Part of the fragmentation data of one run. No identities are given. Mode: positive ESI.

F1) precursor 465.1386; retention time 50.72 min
436.018:57 / 432.080:459 / 427.832:59 / 362.021:1000 / 361.020:425
360.024:278 / 344.011:638 / 343.010:390 / 342.016:124 / 323.982:76
161.981:55 / 152.194:54 / 151.039:59 / 149.043:198

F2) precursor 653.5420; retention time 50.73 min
653.540:1000 / 145.099:270 / 133.099:215 / 131.084:396 / 123.115:190
119.084:338 / 117.068:260 / 109.100:386 / 107.084:198 / 105.069:273
97.100:222 / 95.084:638 / 93.069:260 / 91.053:355

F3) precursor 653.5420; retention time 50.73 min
579.598:188 / 369.312:358 / 367.312:1000 / 341.350:256 / 289.297:103
269.302:171 / 267.310:164 / 247.192:96 / 221.218:90 / 213.184:217
199.191:107 / 185.143:122 / 159.134:121 / 157.145:128

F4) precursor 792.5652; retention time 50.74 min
774.509:124 / 708.872:91 / 705.630:92 / 688.474:171 / 669.556:200
609.436:870 / 585.715:161 / 550.609:110 / 539.395:64 / 509.329:129
445.339:120 / 436.049:63 / 292.106:188 / 184.054:1000

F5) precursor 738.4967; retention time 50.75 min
597.479:520 / 330.275:58 / 311.254:596 / 237.218:92 / 203.177:113
185.074:90 / 184.071:1000 / 135.115:88 / 133.099:73 / 121.100:91
119.084:85 / 105.069:59 / 95.084:97 / 91.053:60

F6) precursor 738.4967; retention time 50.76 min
721.483:295 / 720.759:90 / 680.387:181 / 641.463:279 / 640.530:1000
639.763:108 / 611.386:88 / 598.549:243 / 597.548:489 / 592.528:86
509.317:84 / 484.409:152 / 483.243:125 / 184.192:350

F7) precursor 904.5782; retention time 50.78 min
887.868:420 / 887.097:1000 / 885.834:909 / 858.941:467 / 855.776:344
846.877:323 / 784.196:434 / 736.299:262 / 668.035:269 / 544.594:330
481.262:212 / 381.173:471 / 300.977:288 / 170.929:265

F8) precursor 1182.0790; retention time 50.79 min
1167.033:555 / 1164.844:1000 / 1138.878:600 / 1099.006:477 / 989.506:467
951.596:612 / 931.250:366 / 817.615:436 / 701.100:969 / 572.911:917
571.435:461 / 502.368:528 / 458.044:485 / 372.259:451

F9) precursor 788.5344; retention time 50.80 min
772.527:96 / 771.120:47 / 770.497:302 / 745.428:126 / 690.888:56
688.552:53 / 687.606:50 / 647.642:153 / 603.597:290 / 588.462:70
577.441:54 / 518.454:43 / 184.973:50 / 184.105:1000

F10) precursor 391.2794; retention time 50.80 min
376.165:460 / 374.878:824 / 373.404:1000 / 351.416:184 / 348.264:210
332.077:153 / 331.409:138 / 302.274:121 / 240.867:167 / 237.128:268
203.156:94 / 195.120:646 / 191.156:296 / 149.945:239

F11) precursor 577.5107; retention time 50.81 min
577.511:1000 / 265.249:152 / 239.233:104 / 237.218:88 / 149.130:122
137.131:132 / 135.115:251 / 123.115:252 / 121.100:261 / 111.115:158
109.100:427 / 97.100:286 / 95.084:584 / 93.069:83

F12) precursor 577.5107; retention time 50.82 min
559.451:122 / 503.456:348 / 341.362:110 / 321.254:202 / 267.195:383
265.182:1000 / 247.184:155 / 239.191:677 / 237.157:630 / 219.235:150
165.128:109 / 149.109:139 / 137.095:199 / 135.074:158

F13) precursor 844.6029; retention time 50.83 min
520.501:101 / 504.507:70 / 502.491:52 / 490.491:32 / 282.275:131
264.265:1000 / 256.260:26 / 252.265:125

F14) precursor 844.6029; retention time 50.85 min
682.558:98 / 521.164:38 / 520.489:1000 / 504.530:189 / 502.487:977
490.516:65 / 282.267:26 / 264.201:774 / 256.194:24

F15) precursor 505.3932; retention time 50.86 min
500.205:145 / 488.826:113 / 487.573:1000 / 469.210:91 / 461.682:228
430.428:101 / 419.254:140 / 416.973:142 / 399.352:298 / 341.200:139
289.094:140 / 267.267:331 / 256.067:171 / 241.235:110

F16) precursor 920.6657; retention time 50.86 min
844.610:22 / 520.501:331 / 504.505:28 / 502.491:92 / 490.488:35
340.997:25 / 282.275:123 / 264.265:1000 / 252.265:63

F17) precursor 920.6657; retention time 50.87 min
862.674:461 / 861.711:30 / 844.686:1000 / 700.535:28 / 682.744:22
538.550:175 / 520.596:390

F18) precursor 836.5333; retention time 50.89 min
818.605:1000 / 792.896:237 / 738.714:595 / 706.577:335 / 678.478:293
677.328:220 / 676.557:281 / 651.786:223 / 603.266:331 / 591.280:404
533.514:189 / 492.856:257 / 269.159:294 / 184.132:433

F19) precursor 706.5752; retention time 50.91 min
187.078:24 / 186.075:222 / 185.074:291 / 184.071:1000 / 124.998:25

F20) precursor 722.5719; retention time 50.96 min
713.566:61 / 705.416:375 / 693.667:312 / 693.050:653 / 664.549:51
662.641:30 / 619.035:37 / 599.379:39 / 581.654:30 / 520.605:201
502.601:66 / 462.923:102 / 184.987:79 / 184.000:1000

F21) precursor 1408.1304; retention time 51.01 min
888.663:336 / 887.661:816 / 886.724:471 / 886.072:42 / 718.611:48
717.641:34 / 705.600:299 / 704.627:1000 / 703.662:877 / 686.710:32
685.737:21

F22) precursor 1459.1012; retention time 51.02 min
1199.012:20 / 940.679:20 / 939.593:1000 / 937.859:22 / 886.851:20
859.717:21 / 770.625:69 / 756.612:792 / 755.592:20 / 717.646:21
703.610:484 / 685.635:23

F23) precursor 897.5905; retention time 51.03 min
888.608:400 / 879.740:780 / 856.565:560 / 855.478:650 / 823.172:371
748.986:658 / 714.386:215 / 712.514:446 / 679.715:350 / 656.213:262
654.559:215 / 640.431:352 / 637.702:1000 / 625.143:220

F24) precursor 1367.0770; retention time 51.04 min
1308.155:23 / 886.731:45 / 848.471:21 / 847.569:853 / 717.597:43
703.583:602 / 685.699:23 / 678.538:127 / 665.201:26 / 664.515:1000

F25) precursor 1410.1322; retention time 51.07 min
186.075:126 / 185.074:226 / 184.070:1000 / 124.998:46

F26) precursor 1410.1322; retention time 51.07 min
890.635:289 / 889.666:729 / 888.691:641 / 887.710:416 / 886.572:111
720.590:45 / 719.645:36 / 718.711:30 / 707.555:226 / 706.669:618
705.602:1000 / 704.608:669 / 703.629:316 / 686.626:52

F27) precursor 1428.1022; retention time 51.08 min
725.545:294 / 666.473:1000 / 542.483:849 / 198.086:24 / 146.980:67

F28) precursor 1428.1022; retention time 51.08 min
725.590:1000 / 717.755:20 / 666.524:324 / 542.519:161

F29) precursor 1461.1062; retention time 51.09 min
1401.331:44 / 941.670:657 / 940.655:1000 / 939.675:556 / 881.839:30
772.701:46 / 771.697:86 / 770.686:41 / 758.688:309 / 757.582:865
756.618:514 / 705.627:140 / 704.622:415 / 703.605:501

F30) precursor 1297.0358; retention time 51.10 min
594.477:287 / 184.071:1000 / 124.998:35 / 104.106:299

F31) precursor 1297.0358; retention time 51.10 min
1237.935:37 / 1013.652:24 / 808.561:26 / 806.765:243 / 777.553:452
759.833:25 / 717.763:57 / 703.579:1000 / 608.534:119 / 595.545:21
594.579:802 / 593.464:24 / 473.684:25

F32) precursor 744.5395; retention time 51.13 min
735.289:27 / 726.535:59 / 721.647:26 / 694.169:32 / 690.803:41
684.421:197 / 679.022:51 / 616.023:112 / 611.500:30 / 504.411:46
486.061:58 / 480.550:37 / 414.508:26 / 183.971:1000

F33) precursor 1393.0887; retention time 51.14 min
886.715:56 / 873.629:710 / 872.749:69 / 717.755:36 / 704.585:112
703.560:462 / 690.557:1000

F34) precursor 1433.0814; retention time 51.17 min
913.623:1000 / 833.714:26 / 744.648:68 / 730.579:665 / 728.620:38
727.684:49 / 726.656:35 / 717.642:28 / 703.634:551 / 685.646:21

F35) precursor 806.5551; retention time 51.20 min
789.608:120 / 748.532:96 / 747.526:27 / 709.517:45 / 625.449:25
545.597:20 / 520.386:23 / 185.088:103 / 184.034:1000 / 165.999:23

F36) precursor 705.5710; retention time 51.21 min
186.075:117 / 185.074:276 / 184.070:1000 / 124.998:23

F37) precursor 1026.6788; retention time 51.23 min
917.671:43 / 731.344:44 / 579.765:35 / 540.525:179 / 522.516:1000
302.299:99 / 284.291:204 / 274.112:38 / 266.279:87 / 256.261:53
254.726:34 / 242.070:33 / 130.172:37 / 121.041:33

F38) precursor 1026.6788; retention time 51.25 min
1010.997:269 / 972.318:191 / 864.743:974 / 828.465:158 / 823.481:358
815.143:155 / 787.487:245 / 770.495:279 / 695.459:125 / 658.272:178
540.770:1000 / 514.204:123 / 445.372:159 / 322.274:118

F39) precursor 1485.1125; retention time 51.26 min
965.669:1000 / 964.743:232 / 963.682:114 / 796.649:102 / 782.595:744
781.623:135 / 780.562:116 / 717.691:43 / 705.668:25 / 704.641:80
703.614:583

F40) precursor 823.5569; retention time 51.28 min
805.629:457 / 804.944:551 / 764.689:527 / 763.634:525 / 720.617:791
699.688:658 / 682.677:461 / 640.598:523 / 563.750:487 / 536.585:418
529.561:535 / 522.300:795 / 487.206:1000 / 184.010:683

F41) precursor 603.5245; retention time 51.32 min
603.525:1000 / 341.300:594 / 265.248:183 / 161.130:104 / 149.130:125
137.131:111 / 135.115:242 / 123.115:278 / 121.099:272 / 111.115:132
109.100:495 / 97.100:302 / 95.084:705 / 93.069:121

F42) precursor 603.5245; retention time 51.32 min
547.611:27 / 529.571:116 / 341.282:1000 / 339.348:35 / 321.251:132
319.324:44 / 313.253:68 / 267.326:24 / 265.209:491 / 263.208:39
247.184:101 / 245.241:47 / 149.072:35 / 135.098:30

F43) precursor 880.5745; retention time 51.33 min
862.802:488 / 844.701:282 / 836.785:171 / 822.783:265 / 821.663:1000
820.525:449 / 793.544:325 / 718.539:349 / 681.540:211 / 664.564:170
556.713:270 / 228.022:234 / 215.194:162 / 184.059:245

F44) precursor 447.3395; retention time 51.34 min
433.341:108 / 430.493:909 / 426.489:104 / 418.497:142 / 394.272:117
391.087:206 / 354.293:137 / 296.152:179 / 184.004:1000

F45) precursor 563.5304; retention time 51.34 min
526.273:130 / 432.321:130 / 265.248:165 / 247.236:143 / 149.131:337
135.115:368 / 123.115:197 / 121.100:494 / 111.116:317 / 109.100:611
107.084:136 / 97.100:954 / 95.084:1000 / 93.069:217

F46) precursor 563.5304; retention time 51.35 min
546.482:131 / 545.488:326 / 323.326:333 / 321.377:131 / 307.284:301
281.159:1000 / 265.304:230 / 263.296:278 / 247.186:113 / 183.234:133
155.103:274 / 140.999:161 / 123.090:94 / 121.076:68

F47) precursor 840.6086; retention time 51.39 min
823.614:287 / 822.752:1000 / 797.481:99 / 796.686:178 / 782.561:117
781.636:665 / 753.444:150 / 742.674:93 / 655.684:252 / 633.744:104
558.444:93 / 540.315:121 / 535.448:90 / 184.048:552

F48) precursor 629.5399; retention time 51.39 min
629.541:813 / 339.284:535 / 265.249:183 / 149.130:156 / 135.115:333
133.099:151 / 123.115:282 / 121.099:510 / 111.115:155 / 109.100:665
107.084:267 / 97.100:301 / 95.084:1000 / 93.069:274

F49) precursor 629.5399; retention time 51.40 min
555.597:35 / 367.288:25 / 347.235:60 / 345.256:102 / 343.261:53
342.272:78 / 341.349:64 / 339.249:1000 / 321.241:22 / 291.276:35
289.226:28 / 273.274:71 / 265.316:37 / 175.030:24

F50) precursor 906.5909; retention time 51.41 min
889.798:148 / 888.633:468 / 848.572:1000 / 847.928:771 / 846.509:279
788.742:175 / 666.448:132 / 645.600:130 / 578.683:173 / 502.486:161
388.044:220 / 329.046:219 / 322.363:253 / 287.332:145

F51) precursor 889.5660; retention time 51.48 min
881.035:109 / 872.694:133 / 871.823:300 / 843.073:220 / 830.522:104
802.545:125 / 704.830:372 / 663.052:145 / 629.659:1000 / 605.038:181
564.747:90 / 551.700:171 / 271.288:109 / 185.021:97

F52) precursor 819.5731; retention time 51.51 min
777.674:163 / 759.684:638 / 700.676:185 / 677.438:175 / 655.373:200
636.586:807 / 634.615:201 / 616.039:199 / 600.424:162 / 521.345:222
355.144:209 / 300.148:161 / 185.091:217 / 184.102:1000

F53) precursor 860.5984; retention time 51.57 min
843.758:477 / 842.667:309 / 801.670:451 / 778.412:267 / 773.443:189
762.316:215 / 675.505:359 / 653.671:250 / 603.566:1000 / 582.558:207
262.044:186 / 258.042:290 / 185.073:222 / 184.062:592

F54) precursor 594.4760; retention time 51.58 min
594.477:321 / 184.071:187 / 124.998:41 / 104.106:1000

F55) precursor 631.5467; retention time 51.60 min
123.115:155 / 122.103:183 / 121.100:394 / 110.103:177 / 109.100:499
108.088:160 / 107.084:445 / 105.068:172 / 97.100:269 / 96.088:323
95.084:1000 / 94.072:272 / 93.069:626 / 91.053:259

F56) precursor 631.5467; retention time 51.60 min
613.515:300 / 557.618:272 / 347.348:571 / 346.226:1000 / 345.288:437
343.372:222 / 342.322:230 / 341.272:771 / 340.265:827 / 339.326:600
291.299:199 / 290.224:256 / 273.292:191 / 272.285:238

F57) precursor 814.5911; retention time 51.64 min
814.585:1000 / 796.898:239 / 782.891:54 / 756.306:109 / 755.687:187
716.880:132 / 632.223:57 / 629.712:118 / 604.934:64 / 560.041:56
549.368:53 / 547.884:88 / 308.193:76 / 184.154:351

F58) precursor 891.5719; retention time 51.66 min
873.580:1000 / 831.927:465 / 815.438:143 / 729.710:300 / 720.939:242
706.735:198 / 631.511:906 / 623.263:127 / 607.894:233 / 603.527:203
576.432:161 / 475.543:126 / 425.180:157 / 407.179:215

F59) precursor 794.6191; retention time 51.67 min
776.639:291 / 742.959:93 / 559.113:120 / 556.524:209 / 554.465:199
508.857:182 / 458.394:101 / 440.877:119 / 440.104:143 / 437.020:87
362.266:126 / 329.268:110 / 327.219:123 / 184.005:1000

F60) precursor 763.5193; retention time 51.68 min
665.446:121 / 578.513:34 / 345.181:35 / 325.152:70 / 297.159:35
186.074:21 / 185.074:126 / 184.070:1000 / 124.998:38 / 109.100:25
95.084:29

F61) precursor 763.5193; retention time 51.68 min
745.615:32 / 665.495:193 / 578.564:1000 / 577.672:113 / 183.979:81

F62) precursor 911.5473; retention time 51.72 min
669.612:61 / 652.347:27 / 651.533:1000 / 629.563:238 / 282.981:592

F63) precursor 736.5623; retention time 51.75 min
728.578:157 / 719.685:249 / 718.569:184 / 677.500:107 / 639.490:1000
583.595:164 / 564.598:180 / 482.476:368 / 481.497:409 / 480.392:216
468.481:241 / 467.494:242 / 383.241:105 / 184.011:570

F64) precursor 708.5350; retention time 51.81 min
708.544:22 / 691.545:22 / 186.001:105 / 185.023:308 / 183.992:1000

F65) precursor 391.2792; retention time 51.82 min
373.387:890 / 370.218:154 / 361.332:398 / 349.019:339 / 299.752:285
299.071:424 / 278.916:308 / 255.056:374 / 252.116:271 / 245.276:1000
230.911:267 / 200.113:842 / 189.175:259 / 149.068:997

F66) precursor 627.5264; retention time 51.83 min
627.525:603 / 395.310:85 / 341.300:1000 / 203.176:184 / 133.099:138
123.115:88 / 121.099:89 / 119.084:165 / 109.100:147 / 105.068:123
97.100:94 / 95.084:238 / 93.069:91 / 91.053:122

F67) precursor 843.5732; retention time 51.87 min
825.892:982 / 824.865:895 / 785.823:1000 / 781.206:434 / 764.843:120
754.654:138 / 740.460:120 / 718.423:323 / 686.504:235 / 650.797:184
640.148:205 / 577.379:263 / 535.880:134 / 435.082:290

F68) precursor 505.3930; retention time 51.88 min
492.343:379 / 488.128:364 / 487.464:523 / 481.741:146 / 466.913:110
448.460:1000 / 419.098:118 / 377.368:467 / 283.155:323 / 253.120:747
208.124:480 / 201.083:185 / 163.100:424 / 112.051:135

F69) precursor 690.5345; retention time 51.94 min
672.550:72 / 658.491:34 / 633.588:45 / 516.549:23 / 355.278:30
321.314:42 / 185.120:87 / 184.077:1000

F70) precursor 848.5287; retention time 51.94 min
649.508:156 / 627.525:61 / 341.301:48 / 222.011:1000 / 124.035:71
120.965:195

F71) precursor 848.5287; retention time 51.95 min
748.290:29 / 747.498:754 / 649.550:771 / 627.632:171 / 564.341:27
562.401:22 / 221.927:1000

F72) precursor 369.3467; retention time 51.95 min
369.347:1000 / 259.238:87 / 257.223:71 / 243.207:91 / 215.176:89
189.161:72 / 175.146:111 / 161.130:230 / 149.130:103 / 147.115:236
135.115:174 / 123.115:71 / 109.100:129 / 95.084:101

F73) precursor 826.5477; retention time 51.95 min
488.276:77 / 460.245:102 / 459.242:119 / 368.319:645 / 367.315:534
340.288:582 / 339.284:679 / 222.010:324 / 195.000:179 / 184.070:555
120.964:1000 / 109.100:78 / 97.100:80 / 95.084:126

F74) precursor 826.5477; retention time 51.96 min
808.710:546 / 782.484:187 / 772.703:305 / 637.491:157 / 513.458:173
490.074:167 / 488.372:985 / 487.343:732 / 485.319:217 / 460.252:995
459.360:1000 / 341.226:153 / 221.994:197 / 184.120:275

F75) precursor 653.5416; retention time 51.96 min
653.540:987 / 145.099:319 / 133.099:486 / 131.084:389 / 123.115:284
119.084:678 / 117.068:299 / 109.100:571 / 107.084:287 / 105.069:598
97.100:293 / 95.084:1000 / 93.069:550 / 91.053:749

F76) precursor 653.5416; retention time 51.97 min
369.364:343 / 367.320:302 / 341.293:1000 / 313.204:71 / 295.303:168
267.219:149 / 255.173:76 / 211.167:65 / 203.147:118 / 201.150:66
197.093:72 / 171.099:112 / 169.051:76 / 145.047:72

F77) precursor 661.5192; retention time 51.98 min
600.465:33 / 520.501:655 / 502.490:1000 / 280.259:219 / 264.265:614
256.260:28 / 135.115:32 / 121.099:36 / 109.100:20 / 97.100:27
95.084:24

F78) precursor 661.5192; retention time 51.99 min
643.305:176 / 613.622:157 / 607.222:157 / 605.442:489 / 587.748:347
557.990:164 / 549.280:313 / 543.363:358 / 520.596:1000 / 405.243:330
351.128:172 / 341.148:330 / 321.042:163 / 149.032:163

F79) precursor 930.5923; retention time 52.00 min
914.041:260 / 912.628:1000 / 911.816:935 / 898.545:268 / 884.903:506
871.829:188 / 800.451:234 / 670.793:856 / 669.699:190 / 594.486:225
484.503:219 / 377.872:242 / 322.336:241 / 300.974:255

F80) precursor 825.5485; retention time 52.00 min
626.510:82 / 604.531:115 / 487.272:697 / 459.242:749 / 389.297:130
367.316:992 / 361.266:125 / 339.285:1000 / 223.014:111 / 222.011:969
195.000:100 / 184.071:72 / 124.035:53 / 120.965:852

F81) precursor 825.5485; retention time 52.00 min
807.594:110 / 724.630:60 / 487.320:993 / 486.456:27 / 459.249:1000
389.288:25 / 367.335:45 / 361.380:25 / 339.289:93 / 221.961:137

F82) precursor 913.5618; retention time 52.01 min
653.531:81 / 652.525:27 / 631.547:156 / 630.544:48 / 629.539:32
341.300:29 / 285.019:178 / 284.018:293 / 283.015:1000 / 265.004:39
184.070:51

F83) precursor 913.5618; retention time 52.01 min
913.573:107 / 671.643:59 / 670.760:26 / 653.602:1000 / 652.575:580
651.596:191 / 631.723:177 / 630.606:152 / 629.634:65 / 285.064:94
283.996:168 / 282.978:682

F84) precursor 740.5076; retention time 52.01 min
599.494:123 / 337.269:37 / 306.275:58 / 263.233:50 / 184.071:1000
135.115:38 / 133.099:41 / 124.998:55 / 123.115:66 / 121.100:52
109.100:89 / 107.084:42 / 95.084:160 / 93.069:52

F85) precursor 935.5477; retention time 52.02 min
693.533:26 / 675.523:174 / 653.540:146 / 443.247:26 / 283.015:1000
265.005:47 / 203.050:28

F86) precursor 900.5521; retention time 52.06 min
715.457:26 / 640.524:33 / 618.544:197 / 617.544:33 / 284.018:138
283.015:1000 / 265.005:37 / 184.071:444

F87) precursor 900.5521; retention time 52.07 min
883.076:87 / 882.175:88 / 841.641:53 / 802.379:31 / 715.527:120
658.560:103 / 641.422:34 / 640.552:846 / 639.612:197 / 618.573:288
617.620:66 / 605.620:51 / 283.979:120 / 282.915:1000

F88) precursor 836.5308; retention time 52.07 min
651.523:180 / 629.545:29 / 341.299:62 / 209.001:22 / 207.995:170
185.074:31 / 184.070:1000 / 120.965:28 / 95.084:30 / 91.053:21

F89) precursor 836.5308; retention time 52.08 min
818.763:581 / 814.374:178 / 812.354:253 / 757.562:170 / 749.640:374
738.642:304 / 706.432:252 / 677.599:162 / 651.676:1000 / 621.422:160
602.567:262 / 568.726:196 / 506.361:196 / 470.487:198

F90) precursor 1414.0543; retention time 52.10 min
1355.007:28 / 1354.116:40 / 891.671:22 / 890.631:56 / 889.621:47
722.592:35 / 721.600:160 / 720.603:128 / 708.542:256 / 707.563:1000
706.590:831

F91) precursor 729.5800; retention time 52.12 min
711.604:123 / 671.624:30 / 670.497:958 / 669.492:1000 / 546.537:105
545.474:137 / 184.015:715

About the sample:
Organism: Homo sapiens
MS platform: LTQ Orbitrap Velos
Study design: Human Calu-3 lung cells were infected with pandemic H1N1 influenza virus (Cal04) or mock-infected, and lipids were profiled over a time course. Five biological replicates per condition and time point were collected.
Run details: strain: Calu-3; treatment: pandemic H1N1 influenza virus (Cal04); material: cultured lung cells, lipid extract; time: 36 h; extract: MPLEx chloroform/methanol, organic phase (lipids); method: lipidomics LC-MS/MS, positive mode, C18 column, LTQ Orbitrap Velos
Project: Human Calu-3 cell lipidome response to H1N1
